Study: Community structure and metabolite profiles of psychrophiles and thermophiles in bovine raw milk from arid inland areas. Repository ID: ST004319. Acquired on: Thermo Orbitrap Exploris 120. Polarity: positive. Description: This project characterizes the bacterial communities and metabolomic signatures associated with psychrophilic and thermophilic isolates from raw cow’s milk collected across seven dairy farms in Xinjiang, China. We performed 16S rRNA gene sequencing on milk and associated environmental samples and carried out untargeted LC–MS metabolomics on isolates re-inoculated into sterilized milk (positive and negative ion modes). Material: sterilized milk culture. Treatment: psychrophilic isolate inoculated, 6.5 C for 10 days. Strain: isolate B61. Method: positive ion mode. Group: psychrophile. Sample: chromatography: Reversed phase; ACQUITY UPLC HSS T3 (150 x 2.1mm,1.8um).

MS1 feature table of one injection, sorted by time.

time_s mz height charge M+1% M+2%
40 298.9660 1.2e5 - - -
40 101.0116 1.2e5 - - -
40 318.9091 1.2e5 - - -
40 143.0018 1.2e5 - - -
40 231.9157 1.1e5 - - -
40 358.9278 1.1e5 - - -
40 512.8868 1.1e5 - - -
40 312.9208 1.0e5 - - -
40 331.9324 9.9e4 - - -
40 357.9781 9.9e4 - - -
40 119.0359 9.6e4 - - -
40 187.0568 9.5e4 - - -
40 284.0288 9.5e4 - - -
40 306.9675 9.2e4 - - -
40 439.9326 9.0e4 - - -
40 372.9449 8.9e4 - - -
40 170.0419 8.7e4 - - -
40 332.9650 8.5e4 - - -
40 141.9938 6.6e4 - - -
40 274.9494 6.6e4 - - -
40 142.9592 6.6e4 - - -
40 390.9290 6.6e4 - - -
40 269.9487 6.5e4 - - -
40 147.0252 6.0e4 - - -
40 138.5109 4.7e5 - - -
40 116.9621 4.3e5 - - -
40 110.5416 2.8e5 - - -
40 147.0306 2.8e5 - - -
40 371.9581 2.6e5 - - -
40 117.9976 2.6e5 - - -
40 330.9314 2.4e5 - - -
40 275.9501 2.2e5 - - -
40 401.8537 2.2e5 - - -
40 416.9173 2.1e5 1 35 37
40 292.9258 2.1e5 - - -
40 115.4949 1.9e5 - - -
40 266.9385 1.9e5 - - -
40 102.5356 1.9e5 - - -
40 240.9535 1.9e5 - - -
40 116.0021 1.9e5 - - -
40 219.9849 1.8e5 - - -
40 214.0051 1.8e5 - - -
40 147.9900 1.7e5 - - -
40 284.9259 1.7e5 - - -
40 348.9420 1.7e5 - - -
40 171.0060 1.5e5 - - -
40 311.9077 1.5e5 - - -
40 333.8787 1.3e5 - - -
40 325.9524 1.3e5 - - -
40 400.9047 1.2e5 - - -
40 251.8991 1.2e5 - - -
40 188.9860 1.2e5 - - -
40 134.9896 1.2e5 - - -
40 310.9087 1.2e5 - - -
40 372.9596 1.1e5 - - -
40 312.9090 1.1e5 - - -
40 395.9607 9.9e4 - - -
40 392.8158 9.6e4 - - -
40 415.8692 8.8e4 - - -
40 427.9023 8.3e4 - - -
40 262.9134 8.0e4 - - -
40 410.9234 7.7e4 - - -
40 139.0040 7.7e4 - - -
40 231.9713 7.6e4 - - -
40 259.9662 7.6e4 - - -
40 385.8990 6.9e4 - - -
40 142.0350 6.7e4 - - -
40 120.0269 6.3e4 - - -
40 256.9829 5.0e4 - - -
41 265.9037 4.7e5 - - -
41 214.9180 4.2e5 - - -
41 147.5163 4.0e5 - - -
41 274.9152 3.5e5 - - -
41 185.0237 3.0e5 - - -
41 237.9087 3.0e5 - - -
41 429.8485 2.9e5 1 24 33
41 369.9253 2.8e5 - - -
41 259.9361 2.4e5 - - -
41 346.9091 2.4e5 - - -
41 313.9076 2.3e5 - - -
41 127.5036 1.8e5 - - -
41 442.8789 1.7e5 - - -
41 243.9600 1.6e5 - - -
41 250.9393 1.5e5 - - -
41 124.5002 1.5e5 - - -
41 118.9840 1.4e5 - - -
41 149.9529 1.4e5 - - -
41 136.5090 1.4e5 - - -
41 326.8865 1.3e5 - - -
41 192.0621 1.3e5 - - -
41 137.0070 1.3e5 - - -
41 117.9799 1.1e5 - - -
41 120.0327 1.0e5 - - -
41 328.8986 1.0e5 - - -
41 186.4833 1.0e5 - - -
41 105.4922 9.6e4 - - -
41 298.0092 9.0e4 - - -
41 237.0210 8.8e4 - - -
41 364.9197 8.6e4 - - -
41 286.9236 8.3e4 - - -
41 146.4972 8.0e4 - - -
41 130.5253 4.8e4 - - -
41 102.9704 4.2e5 - - -
41 162.0076 4.1e5 - - -
41 260.9248 3.9e5 - - -
41 195.9270 3.4e5 - - -
41 139.0181 3.3e5 - - -
41 196.9282 2.9e5 - - -
41 247.8933 2.6e5 - - -
41 225.9119 2.5e5 - - -
41 171.9325 2.4e5 - - -
41 248.9011 2.3e5 - - -
41 219.8982 1.5e5 - - -
41 182.9027 1.5e5 - - -
41 356.8948 1.4e5 - - -
41 282.9910 1.4e5 - - -
41 293.8988 1.4e5 - - -
41 184.0284 1.3e5 - - -
41 327.8851 1.3e5 - - -
41 230.8904 1.3e5 - - -
41 273.9176 1.3e5 - - -
41 105.9829 1.3e5 - - -
41 263.9473 1.2e5 - - -
41 142.9779 1.0e5 - - -
41 170.9335 9.4e4 - - -
41 306.8695 9.0e4 - - -
41 445.8246 8.9e4 - - -
41 141.9625 8.2e4 - - -
41 245.9559 8.2e4 - - -
41 198.9285 3.6e5 - - -
41 201.9289 2.2e5 - - -
41 329.8857 1.6e5 - - -
41 253.9441 1.2e5 - - -
41 126.4960 1.1e5 - - -
41 362.8843 1.1e5 - - -
41 236.9530 9.0e4 - - -
41 190.9793 8.0e4 - - -
41 170.0969 6.2e4 - - -
41 176.0136 4.9e4 - - -
42 118.4911 3.7e5 - - -
42 116.9915 1.5e5 - - -
42 117.9917 1.4e5 - - -
42 238.9535 1.0e5 - - -
42 127.4964 1.0e5 - - -
42 104.0304 9.1e4 - - -
42 371.3161 8.5e4 - - -
42 106.9831 7.4e4 - - -
42 143.0398 7.2e4 - - -
42 143.0341 6.2e4 - - -
42 279.9249 5.9e4 - - -
42 117.4908 2.4e5 - - -
42 169.9318 1.7e5 - - -
42 316.9146 1.2e5 - - -
42 119.4918 1.2e5 - - -
42 138.4801 9.3e4 - - -
42 173.9338 5.4e4 - - -
42 217.9379 5.4e4 - - -
42 243.9226 2.9e5 - - -
42 116.4909 1.6e5 - - -
42 167.9989 4.8e4 - - -
43 318.9377 4.1e5 - - -
43 266.9280 3.9e5 - - -
43 386.9253 3.3e5 - - -
43 268.9610 2.1e5 - - -
43 470.8905 3.9e5 - - -
43 538.8778 3.1e5 - - -
43 606.8651 2.8e5 - - -
43 522.9002 2.3e5 - - -
43 590.8872 1.9e5 - - -
43 418.8788 1.9e5 - - -
43 389.8725 1.7e5 - - -
43 658.8747 1.6e5 - - -
43 162.9072 1.5e5 - - -
43 170.9580 1.5e5 - - -
43 321.8850 1.4e5 - - -
43 758.8151 1.3e5 - - -
43 306.8951 3.5e5 - - -
43 674.8516 2.7e5 - - -
43 106.9510 2.3e5 - - -
43 878.8122 1.8e5 - - -
43 308.8902 1.5e5 - - -
43 826.8025 1.3e5 - - -
43 307.8924 1.1e5 - - -
43 292.9152 8.0e4 - - -
44 725.8605 4.6e5 2 50 -
44 929.8244 4.5e5 1 51 -
44 911.8049 3.9e5 - - -
44 997.8116 3.9e5 - - -
44 963.8191 3.6e5 2 62 -
44 809.8226 3.3e5 1 72 -
44 691.8669 3.1e5 - - -
44 665.8619 2.8e5 - - -
44 972.3067 2.6e5 - - -
44 411.8667 2.5e5 - - -
44 828.3439 2.5e5 2 76 -
44 631.8676 2.5e5 - - -
44 707.8415 2.4e5 - - -
44 938.3139 2.4e5 - - -
44 794.3488 2.2e5 2 108 -
44 896.3309 2.2e5 - - -
44 657.8726 2.2e5 - - -
44 768.3439 2.2e5 - - -
44 836.3319 1.9e5 2 85 -
44 547.8416 1.9e5 - - -
44 673.8481 1.8e5 - - -
44 160.9685 1.7e5 - - -
44 998.3139 1.7e5 - - -
44 862.3377 1.5e5 2 161 -
44 312.0821 1.1e5 - - -
44 743.8381 1.0e5 - - -
44 443.8692 8.0e4 - - -
44 843.8173 4.6e5 1 32 -
44 869.8240 4.5e5 2 62 -
44 945.7979 3.7e5 - - -
44 848.7931 3.6e5 - - -
44 741.8354 3.2e5 - - -
44 775.8288 3.1e5 1 43 -
44 916.7806 3.1e5 - - -
44 817.8082 3.0e5 - - -
44 389.8853 2.5e5 - - -
44 930.3259 2.5e5 2 92 -
44 760.3553 2.4e5 2 54 -
44 601.3841 2.4e5 - - -
44 864.8465 2.2e5 - - -
44 728.8700 2.2e5 - - -
44 904.3181 2.2e5 - - -
44 946.3000 1.8e5 - - -
44 388.8526 1.8e5 - - -
44 810.3248 1.5e5 - - -
44 734.3500 1.5e5 - - -
44 714.8206 1.4e5 - - -
44 852.3071 1.4e5 - - -
44 488.8732 8.3e4 - - -
44 250.1781 7.2e4 - - -
44 877.8106 4.6e5 - - -
44 108.3144 4.0e5 - - -
44 979.7931 3.4e5 - - -
44 414.9408 2.8e5 - - -
44 550.9157 2.6e5 - - -
44 802.3368 1.7e5 - - -
44 346.9534 1.7e5 - - -
44 798.3278 1.6e5 - - -
44 833.8232 1.6e5 - - -
44 968.2958 1.6e5 - - -
44 173.0787 1.6e5 - - -
44 866.3153 1.5e5 2 101 -
44 898.8413 1.4e5 - - -
44 101.6474 1.3e5 - - -
44 216.9231 1.2e5 - - -
44 413.8857 9.9e4 - - -
44 957.2963 4.7e5 2 60 -
44 635.3781 4.7e5 - - -
44 855.3147 4.3e5 2 151 -
44 787.3274 3.2e5 - - -
44 608.8697 3.1e5 - - -
44 210.9781 2.5e5 - - -
44 762.8638 2.5e5 - - -
44 618.9032 2.5e5 - - -
44 686.8904 2.4e5 - - -
44 643.3655 2.1e5 2 77 -
44 749.8206 1.7e5 - - -
44 965.2818 1.6e5 2 113 -
44 104.5371 1.6e5 - - -
44 176.9363 1.6e5 - - -
44 987.7773 1.5e5 - - -
44 912.3046 1.4e5 - - -
44 314.0980 1.4e5 - - -
44 660.8819 1.2e5 - - -
44 796.8577 1.1e5 - - -
44 105.4245 1.1e5 - - -
44 312.9117 1.0e5 - - -
44 110.0892 8.8e4 - - -
45 394.8747 4.5e5 - - -
45 677.3588 4.2e5 2 75 -
45 896.7932 4.1e5 1 30 -
45 760.8199 4.1e5 - - -
45 923.3019 4.0e5 - - -
45 938.7740 3.6e5 - - -
45 870.7867 3.6e5 - - -
45 998.7746 3.6e5 1 34 -
45 862.7977 3.4e5 1 66 -
45 753.3332 3.4e5 2 74 -
45 919.7891 3.0e5 1 49 -
45 615.8295 3.0e5 - - -
45 754.8773 2.6e5 - - -
45 984.7696 2.4e5 - - -
45 991.2902 2.3e5 - - -
45 851.8019 2.3e5 - - -
45 822.8656 2.3e5 - - -
45 485.8674 2.2e5 - - -
45 592.8153 2.2e5 - - -
45 900.3088 2.1e5 - - -
45 413.2668 2.0e5 - - -
45 317.1154 1.9e5 - - -
45 715.8266 1.8e5 - - -
45 660.8037 1.8e5 - - -
45 878.3114 1.8e5 - - -
45 796.7771 1.7e5 - - -
45 830.8515 1.7e5 - - -
45 359.2410 1.5e5 - - -
45 795.3150 1.4e5 - - -
45 102.5348 1.4e5 - - -
45 261.1313 1.3e5 - - -
45 624.8479 1.1e5 - - -
45 193.1314 1.0e5 - - -
45 556.8604 9.6e4 - - -
45 100.8713 8.4e4 - - -
45 666.8249 4.6e5 - - -
45 644.8325 4.5e5 - - -
45 576.8448 4.4e5 - - -
45 598.8376 4.2e5 - - -
45 930.7873 3.8e5 - - -
45 964.7796 3.7e5 1 49 -
45 122.9247 3.6e5 - - -
45 802.7983 3.6e5 - - -
45 794.8121 3.1e5 - - -
45 825.8006 2.8e5 - - -
45 783.8135 2.4e5 2 59 -
45 893.7896 2.4e5 - - -
45 482.9281 2.4e5 - - -
45 692.8328 2.2e5 - - -
45 524.8283 2.1e5 - - -
45 726.8244 2.0e5 - - -
45 885.7948 2.0e5 2 63 -
45 719.3400 1.9e5 - - -
45 953.7831 1.9e5 - - -
45 850.7953 1.9e5 - - -
45 689.8279 1.8e5 - - -
45 932.7534 1.8e5 - - -
45 782.8081 1.7e5 - - -
45 326.8876 1.4e5 - - -
45 897.2955 1.4e5 2 89 -
45 457.8726 9.4e4 - - -
45 275.8919 4.6e5 - - -
45 128.0683 4.2e5 - - -
45 780.8067 3.7e5 - - -
45 621.8421 3.7e5 - - -
45 442.8703 2.8e5 - - -
45 361.8901 2.3e5 - - -
45 961.7767 2.2e5 - - -
45 320.8650 2.1e5 - - -
45 578.8454 1.7e5 - - -
45 646.8324 1.7e5 - - -
45 238.9076 1.7e5 - - -
45 864.7652 1.4e5 - - -
45 277.9106 1.3e5 - - -
45 728.7907 1.3e5 - - -
45 683.8165 1.3e5 - - -
45 784.8144 1.1e5 - - -
45 444.8654 1.0e5 - - -
45 791.8033 8.7e4 - - -
46 712.8194 4.3e5 - - -
46 349.8925 3.7e5 - - -
46 185.1150 3.2e5 - - -
46 479.8544 3.1e5 - - -
46 553.8549 2.7e5 - - -
46 757.8151 2.7e5 - - -
46 417.8799 2.5e5 - - -
46 236.9073 2.2e5 - - -
46 510.8581 1.8e5 - - -
46 374.8828 1.6e5 - - -
46 260.8979 9.6e4 - - -
46 104.1071 4.2e5 - - -
46 281.9049 3.6e5 - - -
46 184.8892 2.5e5 - - -
46 105.0370 2.0e5 - - -
46 456.8408 1.8e5 - - -
46 162.9072 1.8e5 - - -
46 252.8766 1.7e5 - - -
46 312.9022 8.7e4 - - -
46 196.9617 7.5e4 - - -
46 177.1237 5.7e4 - - -
46 225.9152 3.8e5 - - -
46 225.1318 2.0e5 - - -
46 150.0140 7.6e4 - - -
46 285.9889 7.3e4 - - -
46 489.8102 5.4e4 - - -
46 421.8226 5.0e4 - - -
46 851.2648 2.3e5 1 35 -
46 841.0184 1.9e5 - - -
46 909.0054 1.2e5 - - -
46 976.9928 8.6e4 - - -
46 276.8969 8.0e4 - - -
46 663.1330 7.0e4 - - -
46 731.1211 6.2e4 - - -
46 429.2405 5.5e4 - - -
46 757.1993 5.4e4 - - -
47 172.0946 3.3e5 - - -
47 705.0431 3.2e5 - - -
47 595.1465 2.6e5 1 27 -
47 773.0306 2.0e5 1 23 -
47 653.0287 1.1e5 - - -
47 150.1126 9.8e4 - - -
47 667.9857 7.2e4 - - -
47 721.0163 6.1e4 - - -
47 331.9163 5.7e4 - - -
47 735.9723 5.1e4 - - -
47 689.2115 4.4e5 1 31 9
47 100.5100 3.9e5 - - -
47 532.0104 2.7e5 1 21 -
